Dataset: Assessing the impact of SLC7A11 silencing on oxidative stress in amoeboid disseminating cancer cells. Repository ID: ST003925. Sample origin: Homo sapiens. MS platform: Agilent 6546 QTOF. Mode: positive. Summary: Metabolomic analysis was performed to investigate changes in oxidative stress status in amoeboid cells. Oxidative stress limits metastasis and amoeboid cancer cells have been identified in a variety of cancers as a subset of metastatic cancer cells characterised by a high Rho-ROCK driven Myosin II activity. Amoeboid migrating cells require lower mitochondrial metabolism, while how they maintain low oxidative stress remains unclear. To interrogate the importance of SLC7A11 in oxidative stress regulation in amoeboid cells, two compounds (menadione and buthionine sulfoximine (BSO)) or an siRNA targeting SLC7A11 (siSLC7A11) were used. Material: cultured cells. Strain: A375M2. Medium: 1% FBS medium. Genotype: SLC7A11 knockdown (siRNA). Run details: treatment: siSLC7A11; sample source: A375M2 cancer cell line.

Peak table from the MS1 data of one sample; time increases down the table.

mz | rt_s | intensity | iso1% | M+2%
176.979 | 360 | 6.6e3 | - | -
376.892 | 362 | 1.2e4 | - | -
363.091 | 362 | 4.8e3 | - | -
376.903 | 363 | 5.1e3 | - | -
245.049 | 364 | 5.3e3 | - | -
642.735 | 364 | 5.0e3 | - | -
223.068 | 365 | 1.8e4 | 14 | -
201.086 | 366 | 1.3e4 | 14 | -
414.995 | 366 | 8.2e3 | - | -
102.054 | 366 | 4.9e3 | - | -
113.070 | 367 | 1.7e4 | - | -
215.015 | 367 | 8.3e3 | - | -
199.940 | 367 | 5.7e3 | - | -
406.943 | 369 | 7.7e3 | - | -
272.134 | 369 | 6.5e3 | - | -
252.143 | 372 | 9.9e3 | - | -
664.112 | 373 | 1.2e4 | 32 | 18
396.888 | 373 | 7.4e3 | - | -
123.054 | 374 | 2.5e4 | 10 | -
158.968 | 374 | 8.2e3 | - | -
304.886 | 374 | 6.4e3 | - | -
428.034 | 374 | 5.1e3 | - | -
236.909 | 377 | 5.8e3 | - | -
214.927 | 379 | 2.0e4 | - | -
552.855 | 383 | 5.1e3 | - | -
626.776 | 384 | 7.1e3 | - | -
134.026 | 384 | 4.7e3 | - | -
127.072 | 385 | 7.2e3 | - | -
352.933 | 385 | 5.2e3 | - | -
278.905 | 386 | 6.1e3 | - | -
152.031 | 386 | 4.8e3 | - | -
764.784 | 387 | 5.0e3 | - | -
176.979 | 388 | 7.3e3 | - | -
398.873 | 388 | 5.7e3 | - | -
343.959 | 389 | 9.4e3 | - | -
255.107 | 390 | 9.9e3 | - | -
129.102 | 393 | 1.1e4 | - | -
567.928 | 393 | 6.2e3 | - | -
642.737 | 393 | 5.6e3 | - | -
215.101 | 394 | 4.7e3 | - | -
545.947 | 397 | 9.8e3 | - | -
721.910 | 397 | 5.6e3 | - | -
328.269 | 398 | 5.5e3 | 28 | -
632.794 | 400 | 4.7e3 | - | -
112.050 | 401 | 1.3e4 | - | -
123.055 | 401 | 1.1e4 | - | -
465.206 | 401 | 1.0e4 | - | -
271.125 | 401 | 9.5e3 | - | -
529.982 | 401 | 7.2e3 | - | -
664.110 | 401 | 6.3e3 | - | -
150.054 | 401 | 6.0e3 | - | -
266.110 | 402 | 8.4e3 | - | -
226.068 | 402 | 6.5e3 | - | -
405.207 | 402 | 6.0e3 | - | -
102.127 | 403 | 6.0e3 | - | -
131.052 | 404 | 6.4e3 | - | -
137.045 | 404 | 5.0e3 | - | -
115.075 | 404 | 4.8e3 | - | -
124.075 | 405 | 1.5e4 | - | -
316.086 | 405 | 1.5e4 | - | -
143.081 | 405 | 1.1e4 | - | -
154.083 | 405 | 6.7e3 | - | -
330.033 | 405 | 5.9e3 | - | -
661.998 | 405 | 5.7e3 | - | -
231.096 | 406 | 1.1e4 | - | -
253.078 | 406 | 1.0e4 | - | -
396.885 | 406 | 6.9e3 | - | -
138.066 | 406 | 6.8e3 | - | -
216.053 | 406 | 6.8e3 | - | -
213.085 | 406 | 4.6e3 | - | -
255.107 | 407 | 2.0e4 | - | -
486.033 | 407 | 1.5e4 | 18 | -
130.057 | 407 | 8.7e3 | - | -
167.080 | 407 | 5.2e3 | - | -
157.068 | 407 | 5.0e3 | - | -
229.117 | 407 | 5.0e3 | - | -
619.164 | 408 | 1.9e4 | 24 | -
212.052 | 408 | 6.5e3 | - | -
158.153 | 408 | 4.9e3 | - | -
641.145 | 409 | 1.0e4 | - | -
424.099 | 410 | 8.1e3 | - | -
259.074 | 410 | 7.8e3 | - | -
213.068 | 410 | 6.2e3 | - | -
236.909 | 410 | 5.4e3 | - | -
130.097 | 410 | 4.9e3 | - | -
241.117 | 411 | 7.4e3 | - | -
197.127 | 411 | 7.1e3 | - | -
102.091 | 411 | 7.0e3 | - | -
214.154 | 412 | 1.2e4 | - | -
115.122 | 412 | 7.5e3 | - | -
119.034 | 413 | 1.0e4 | - | -
134.099 | 413 | 8.0e3 | - | -
156.076 | 414 | 2.1e4 | - | -
343.232 | 414 | 1.1e4 | - | -
239.102 | 414 | 7.8e3 | - | -
116.088 | 414 | 7.6e3 | - | -
348.134 | 414 | 5.2e3 | - | -
535.985 | 415 | 2.2e4 | 17 | -
322.075 | 415 | 1.9e4 | - | -
162.065 | 415 | 1.5e4 | - | -
366.039 | 415 | 1.2e4 | - | -
360.023 | 415 | 1.1e4 | - | -
258.059 | 415 | 9.3e3 | - | -
304.065 | 415 | 9.3e3 | - | -
212.110 | 415 | 9.2e3 | - | -
370.102 | 415 | 8.9e3 | - | -
194.044 | 415 | 8.0e3 | - | -
557.964 | 415 | 8.0e3 | - | -
542.001 | 415 | 7.5e3 | - | -
711.948 | 415 | 7.2e3 | - | -
276.070 | 415 | 6.8e3 | - | -
102.054 | 415 | 6.3e3 | - | -
240.049 | 415 | 6.0e3 | - | -
108.055 | 415 | 5.2e3 | - | -
573.933 | 415 | 5.2e3 | - | -
520.010 | 415 | 5.1e3 | - | -
453.168 | 415 | 4.8e3 | - | -
237.133 | 416 | 8.6e3 | - | -
148.060 | 416 | 7.1e3 | - | -
519.006 | 416 | 6.8e3 | - | -
134.026 | 416 | 6.0e3 | - | -
256.164 | 416 | 5.0e3 | - | -
164.081 | 416 | 4.7e3 | - | -
121.064 | 417 | 2.3e4 | 13 | -
107.048 | 417 | 1.7e4 | - | -
303.105 | 417 | 1.6e4 | 18 | -
105.044 | 417 | 1.5e4 | - | -
395.990 | 417 | 1.4e4 | - | -
118.064 | 417 | 1.1e4 | - | -
137.059 | 417 | 9.3e3 | - | -
305.096 | 417 | 8.9e3 | - | -
144.065 | 417 | 7.0e3 | - | -
117.057 | 417 | 5.9e3 | - | -
204.062 | 418 | 1.3e4 | - | -
103.054 | 418 | 9.3e3 | - | -
417.971 | 418 | 5.7e3 | - | -
435.207 | 418 | 5.2e3 | - | -
226.044 | 418 | 4.8e3 | - | -
396.895 | 419 | 1.1e4 | - | -
457.188 | 419 | 5.6e3 | - | -
216.053 | 420 | 1.1e4 | - | -
154.083 | 420 | 1.1e4 | - | -
200.075 | 420 | 6.6e3 | - | -
383.958 | 420 | 6.2e3 | - | -
521.975 | 420 | 5.7e3 | - | -
499.085 | 420 | 5.7e3 | - | -
170.048 | 420 | 5.1e3 | - | -
477.104 | 420 | 5.1e3 | - | -
176.065 | 421 | 1.6e4 | - | -
143.081 | 421 | 1.2e4 | - | -
343.232 | 421 | 1.0e4 | - | -
254.185 | 421 | 9.1e3 | - | -
330.033 | 421 | 9.1e3 | 32 | 32
301.142 | 421 | 8.0e3 | 21 | -
352.016 | 421 | 7.0e3 | - | -
705.954 | 421 | 5.2e3 | - | -
699.943 | 421 | 4.9e3 | - | -
316.086 | 422 | 2.2e4 | 16 | -
486.032 | 422 | 2.1e4 | 19 | -
110.059 | 422 | 1.9e4 | - | -
367.993 | 422 | 1.8e4 | 16 | -
310.076 | 422 | 1.5e4 | 16 | -
508.010 | 422 | 1.3e4 | - | -
277.078 | 422 | 1.1e4 | - | -
683.975 | 422 | 7.5e3 | - | -
276.094 | 422 | 7.2e3 | - | -
661.994 | 422 | 6.6e3 | - | -
543.955 | 422 | 6.4e3 | - | -
492.045 | 422 | 5.9e3 | - | -
721.914 | 422 | 5.7e3 | - | -
258.108 | 422 | 5.6e3 | - | -
254.111 | 422 | 5.6e3 | - | -
332.023 | 422 | 5.3e3 | - | -
523.979 | 422 | 4.8e3 | - | -
281.073 | 423 | 5.8e3 | - | -
389.975 | 424 | 7.7e3 | - | -
152.056 | 424 | 6.9e3 | - | -
565.936 | 424 | 5.2e3 | - | -
153.065 | 424 | 5.2e3 | - | -
199.070 | 425 | 9.1e3 | - | -
632.790 | 425 | 7.0e3 | - | -
257.122 | 425 | 6.1e3 | - | -
339.201 | 425 | 4.9e3 | - | -
193.096 | 426 | 1.7e4 | - | -
155.081 | 426 | 1.3e4 | - | -
239.101 | 426 | 1.2e4 | - | -
250.092 | 426 | 9.5e3 | - | -
298.095 | 426 | 8.3e3 | - | -
257.055 | 426 | 7.6e3 | - | -
194.117 | 426 | 7.3e3 | - | -
213.086 | 426 | 7.0e3 | - | -
252.169 | 426 | 6.2e3 | - | -
237.133 | 426 | 5.6e3 | - | -
316.112 | 427 | 8.1e3 | - | -
162.065 | 427 | 8.1e3 | - | -
394.851 | 427 | 5.1e3 | - | -
338.094 | 427 | 4.8e3 | - | -
249.133 | 429 | 1.6e4 | - | -
318.963 | 429 | 7.0e3 | - | -
159.064 | 429 | 6.1e3 | - | -
366.076 | 429 | 4.7e3 | - | -
311.152 | 430 | 1.6e4 | 25 | -
328.196 | 430 | 1.0e4 | - | -
109.004 | 431 | 2.3e4 | - | -
377.123 | 431 | 6.9e3 | - | -
401.212 | 431 | 5.5e3 | - | -
313.222 | 431 | 5.1e3 | - | -
182.056 | 432 | 1.2e4 | - | -
459.022 | 433 | 2.2e4 | 13 | -
182.099 | 433 | 1.3e4 | - | -
289.076 | 433 | 1.3e4 | 16 | -
183.112 | 433 | 1.2e4 | 15 | -
374.915 | 433 | 1.0e4 | - | -
481.003 | 433 | 8.8e3 | - | -
634.985 | 433 | 8.0e3 | - | -
157.096 | 433 | 7.5e3 | - | -
656.964 | 433 | 6.1e3 | - | -
239.032 | 434 | 5.4e3 | - | -
482.964 | 435 | 7.5e3 | - | -
242.131 | 436 | 9.3e3 | - | -
186.057 | 436 | 6.4e3 | - | -
186.037 | 436 | 5.3e3 | - | -
249.069 | 437 | 2.1e4 | 17 | -
110.059 | 437 | 2.1e4 | - | -
201.077 | 437 | 2.0e4 | - | -
169.133 | 437 | 1.6e4 | - | -
153.101 | 437 | 1.5e4 | - | -
455.026 | 437 | 1.5e4 | 30 | -
311.054 | 437 | 1.4e4 | - | -
662.979 | 437 | 1.2e4 | - | -
317.070 | 437 | 1.2e4 | - | -
299.119 | 437 | 8.3e3 | - | -
493.033 | 437 | 8.1e3 | - | -
525.190 | 437 | 6.5e3 | - | -
198.962 | 437 | 6.5e3 | - | -
232.053 | 437 | 6.4e3 | - | -
108.044 | 437 | 6.3e3 | - | -
477.007 | 437 | 6.2e3 | - | -
203.056 | 437 | 6.2e3 | - | -
213.085 | 437 | 6.0e3 | - | -
535.198 | 437 | 5.4e3 | - | -
583.151 | 437 | 5.3e3 | - | -
557.119 | 437 | 5.3e3 | - | -
202.082 | 437 | 5.0e3 | - | -
142.085 | 438 | 1.9e4 | 15 | -
143.081 | 438 | 1.3e4 | - | -
471.038 | 438 | 7.3e3 | - | -
122.059 | 438 | 5.5e3 | - | -
295.125 | 439 | 2.2e4 | 25 | -
279.071 | 439 | 1.5e4 | - | -
186.075 | 439 | 1.0e4 | - | -
227.135 | 439 | 8.3e3 | - | -
199.116 | 440 | 1.7e4 | - | -
262.163 | 440 | 9.3e3 | - | -
374.903 | 441 | 1.2e4 | - | -
139.086 | 441 | 5.6e3 | - | -
454.179 | 442 | 6.8e3 | 43 | -
109.004 | 443 | 1.9e4 | - | -
374.915 | 443 | 1.1e4 | - | -
194.102 | 445 | 6.1e3 | - | -
460.983 | 446 | 2.4e4 | 15 | -
285.020 | 446 | 1.3e4 | - | -
197.988 | 446 | 9.8e3 | - | -
231.061 | 446 | 6.1e3 | - | -
498.929 | 446 | 5.1e3 | - | -
291.037 | 447 | 1.3e4 | - | -
186.057 | 447 | 1.1e4 | - | -
508.997 | 447 | 1.1e4 | - | -
376.146 | 447 | 8.8e3 | - | -
471.039 | 447 | 8.4e3 | 25 | -
636.945 | 447 | 7.3e3 | - | -
296.121 | 447 | 7.1e3 | - | -
684.958 | 447 | 6.0e3 | - | -
445.005 | 447 | 5.7e3 | - | -
160.042 | 447 | 5.4e3 | - | -
122.026 | 447 | 5.4e3 | - | -
256.099 | 448 | 2.2e4 | 13 | -
317.070 | 448 | 1.5e4 | - | -
311.053 | 448 | 1.5e4 | - | -
662.979 | 448 | 1.5e4 | - | -
524.963 | 448 | 7.8e3 | - | -
352.110 | 448 | 7.0e3 | - | -
583.152 | 448 | 6.5e3 | - | -
700.924 | 448 | 5.7e3 | - | -
354.164 | 448 | 4.9e3 | - | -
256.113 | 448 | 4.7e3 | - | -
497.165 | 449 | 2.0e4 | - | -
322.135 | 449 | 9.8e3 | - | -
330.128 | 449 | 9.6e3 | - | -
493.032 | 449 | 6.0e3 | - | -
234.049 | 450 | 4.8e3 | - | -
127.072 | 452 | 7.0e3 | - | -
448.983 | 453 | 1.7e4 | - | -
160.075 | 453 | 1.2e4 | - | -
153.995 | 453 | 1.1e4 | - | -
469.140 | 453 | 8.4e3 | - | -
172.005 | 453 | 6.3e3 | - | -
122.080 | 453 | 6.3e3 | - | -
624.945 | 453 | 5.8e3 | - | -
198.962 | 453 | 4.9e3 | - | -
155.081 | 454 | 1.4e4 | - | -
200.138 | 454 | 1.2e4 | - | -
254.185 | 454 | 9.0e3 | - | -
183.112 | 454 | 7.2e3 | - | -
124.075 | 454 | 5.1e3 | - | -
626.774 | 454 | 4.8e3 | - | -
122.096 | 455 | 1.8e4 | 11 | -
227.111 | 455 | 1.2e4 | - | -
155.117 | 455 | 6.7e3 | - | -
509.000 | 456 | 6.9e3 | - | -
243.132 | 456 | 6.8e3 | - | -
255.107 | 456 | 6.5e3 | - | -
307.097 | 456 | 6.0e3 | - | -
225.122 | 456 | 5.5e3 | - | -
200.091 | 458 | 1.9e4 | - | -
273.143 | 458 | 1.6e4 | 21 | -
246.933 | 458 | 1.2e4 | - | -
227.137 | 458 | 1.1e4 | - | -
199.106 | 458 | 7.0e3 | - | -
374.903 | 459 | 1.5e4 | - | -
744.209 | 459 | 1.1e4 | 35 | 21
766.189 | 459 | 5.4e3 | - | -
169.096 | 460 | 1.3e4 | - | -
450.808 | 460 | 7.9e3 | - | -
146.972 | 460 | 6.0e3 | - | -
258.069 | 461 | 8.6e3 | - | -
240.169 | 461 | 8.4e3 | - | -
109.942 | 461 | 7.6e3 | - | -
470.964 | 461 | 6.6e3 | - | -
397.206 | 462 | 1.2e4 | 23 | -
319.025 | 462 | 1.0e4 | - | -
302.891 | 462 | 7.8e3 | - | -
176.979 | 462 | 5.8e3 | - | -
196.916 | 463 | 1.2e4 | - | -
414.850 | 463 | 4.7e3 | - | -
218.054 | 464 | 1.4e4 | - | -
497.165 | 465 | 6.2e3 | - | -
236.909 | 465 | 5.1e3 | - | -
508.000 | 465 | 4.7e3 | - | -
198.072 | 466 | 8.2e3 | - | -
265.148 | 466 | 7.3e3 | - | -
325.185 | 467 | 1.5e4 | 25 | -
183.112 | 467 | 1.1e4 | - | -
379.232 | 467 | 9.2e3 | 31 | -
477.007 | 467 | 9.0e3 | 27 | -
266.111 | 467 | 7.3e3 | - | -
396.897 | 467 | 7.3e3 | - | -
155.081 | 467 | 7.2e3 | - | -
396.885 | 467 | 6.8e3 | - | -
304.885 | 467 | 5.9e3 | - | -
117.930 | 469 | 1.3e4 | - | -
167.080 | 471 | 2.2e4 | - | -
439.048 | 471 | 6.2e3 | 29 | -
325.069 | 471 | 6.0e3 | - | -
186.075 | 471 | 5.3e3 | - | -
498.990 | 471 | 5.2e3 | - | -
455.027 | 472 | 2.4e4 | 15 | -
285.081 | 472 | 2.2e4 | 18 | -
169.132 | 472 | 1.8e4 | - | -
210.049 | 472 | 1.5e4 | - | -
503.209 | 472 | 1.4e4 | 29 | -
165.030 | 472 | 1.1e4 | - | -
242.131 | 472 | 1.0e4 | - | -
264.113 | 472 | 9.7e3 | - | -
279.066 | 472 | 9.0e3 | - | -
153.101 | 472 | 8.4e3 | - | -
630.989 | 472 | 8.1e3 | 24 | -
492.973 | 472 | 6.1e3 | - | -
168.065 | 472 | 6.0e3 | - | -
309.090 | 472 | 5.9e3 | - | -
652.968 | 472 | 5.5e3 | - | -
668.937 | 472 | 4.7e3 | - | -
149.059 | 473 | 2.5e4 | - | -
108.052 | 473 | 2.5e4 | - | -
122.087 | 473 | 1.9e4 | - | -
167.089 | 473 | 1.7e4 | - | -
107.055 | 473 | 1.6e4 | - | -
374.915 | 473 | 1.1e4 | - | -
120.069 | 473 | 8.9e3 | - | -
132.052 | 473 | 8.6e3 | - | -
148.075 | 473 | 6.6e3 | - | -
364.017 | 473 | 6.4e3 | 34 | -
577.933 | 473 | 4.6e3 | - | -
485.356 | 474 | 1.7e4 | 29 | -
126.936 | 474 | 1.1e4 | - | -
465.162 | 474 | 7.1e3 | - | -
243.169 | 474 | 5.8e3 | - | -
398.873 | 474 | 5.7e3 | - | -
468.279 | 475 | 2.0e4 | 24 | -
200.090 | 475 | 7.9e3 | - | -
417.942 | 475 | 7.6e3 | - | -
423.958 | 475 | 5.9e3 | - | -
144.065 | 475 | 5.0e3 | - | -
313.221 | 476 | 7.1e3 | - | -
449.221 | 476 | 5.8e3 | - | -
632.785 | 476 | 5.6e3 | - | -
471.203 | 476 | 4.8e3 | - | -
401.976 | 477 | 1.5e4 | 17 | -
188.067 | 477 | 1.3e4 | - | -
588.823 | 477 | 1.0e4 | - | -
